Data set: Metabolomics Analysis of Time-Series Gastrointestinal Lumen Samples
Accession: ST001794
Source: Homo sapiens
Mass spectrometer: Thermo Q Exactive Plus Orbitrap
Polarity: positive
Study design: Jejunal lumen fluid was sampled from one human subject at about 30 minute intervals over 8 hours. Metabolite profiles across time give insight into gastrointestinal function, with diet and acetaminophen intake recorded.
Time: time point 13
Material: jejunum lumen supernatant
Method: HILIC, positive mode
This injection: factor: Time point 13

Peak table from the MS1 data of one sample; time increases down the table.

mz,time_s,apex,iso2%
208.1338,313,4.5e5,-
136.0761,314,2.7e6,-
282.1555,314,1.4e6,-
428.3017,314,5.2e5,-
102.0916,314,4.7e5,-
60.0447,314,1.3e6,-
456.3332,314,3.8e5,-
129.1025,315,7.2e5,-
366.1784,315,3.8e5,-
88.1123,316,1.6e6,-
128.0822,316,9.5e5,-
214.0998,316,9.4e5,-
165.0915,316,6.8e5,-
508.3768,316,4.9e5,-
429.3739,316,4.6e5,-
102.1280,316,2.1e6,-
236.1287,316,6.0e5,-
266.1394,316,5.9e5,-
204.1026,317,1.0e6,60
104.1068,317,1.2e6,-
146.9807,317,1.1e6,-
168.1024,318,5.6e5,-
358.2597,318,4.8e5,-
428.3170,318,4.3e5,-
180.1024,319,1.4e6,-
255.1135,319,1.1e6,-
209.1290,319,8.8e5,-
86.0966,319,8.2e5,-
717.5921,319,8.0e5,-
258.2072,319,7.6e5,-
118.0654,319,2.8e6,-
226.1193,319,6.3e5,-
141.0007,319,2.6e6,-
88.1123,319,1.8e6,-
392.2553,319,1.2e6,-
112.0509,319,1.2e6,-
381.3121,319,1.1e6,-
258.1092,319,9.7e5,-
299.1246,319,7.4e5,-
214.1501,319,5.5e5,-
214.0357,319,4.6e5,-
517.3316,320,5.9e5,-
220.0975,320,4.1e5,-
214.0805,320,1.2e6,-
112.1575,320,8.2e5,-
214.0320,320,7.7e5,-
247.1663,321,1.5e6,-
103.8147,321,8.5e5,-
104.4010,321,7.9e5,-
114.0916,321,7.4e5,-
867.6468,321,5.7e5,-
162.1128,321,9.0e5,-
529.2955,321,8.7e5,-
60.0811,321,7.0e5,-
433.3434,321,4.9e5,-
112.0872,321,3.9e5,-
111.0919,322,5.5e5,-
104.3996,322,4.6e5,-
379.2964,323,1.6e6,-
61.0400,323,5.0e5,-
230.1032,323,4.5e5,-
531.3476,323,1.5e6,-
478.2998,323,1.3e6,-
186.0766,323,1.0e6,-
496.3838,323,9.7e5,-
496.3104,323,9.1e5,-
208.1338,323,6.4e5,-
124.0872,323,4.7e5,-
514.3209,324,2.0e6,-
74.0966,324,1.7e6,-
214.0745,324,4.6e5,-
589.3029,324,4.0e5,-
163.1332,324,1.2e6,-
692.4496,324,1.0e6,-
485.2617,324,2.7e6,4
141.0007,325,2.6e6,-
481.3284,325,1.1e6,-
253.0939,325,5.6e5,-
197.1289,325,4.4e5,-
507.2438,325,4.1e5,-
152.1074,325,1.3e6,-
313.2744,325,4.7e5,-
233.1504,325,4.4e5,-
377.2808,325,4.0e5,-
488.3380,326,6.7e5,-
214.1491,326,6.3e5,-
525.3547,326,6.0e5,-
568.3412,326,5.6e5,-
265.1167,326,4.9e5,-
88.0759,326,2.9e6,-
402.2861,326,2.2e6,3
77.0387,326,1.7e6,-
400.2703,326,6.7e5,-
217.0687,326,6.2e5,-
214.0348,326,5.9e5,-
385.3437,327,2.0e6,-
524.3729,327,1.4e6,-
546.3569,327,1.2e6,-
544.3410,327,1.1e6,-
472.3047,327,1.1e6,-
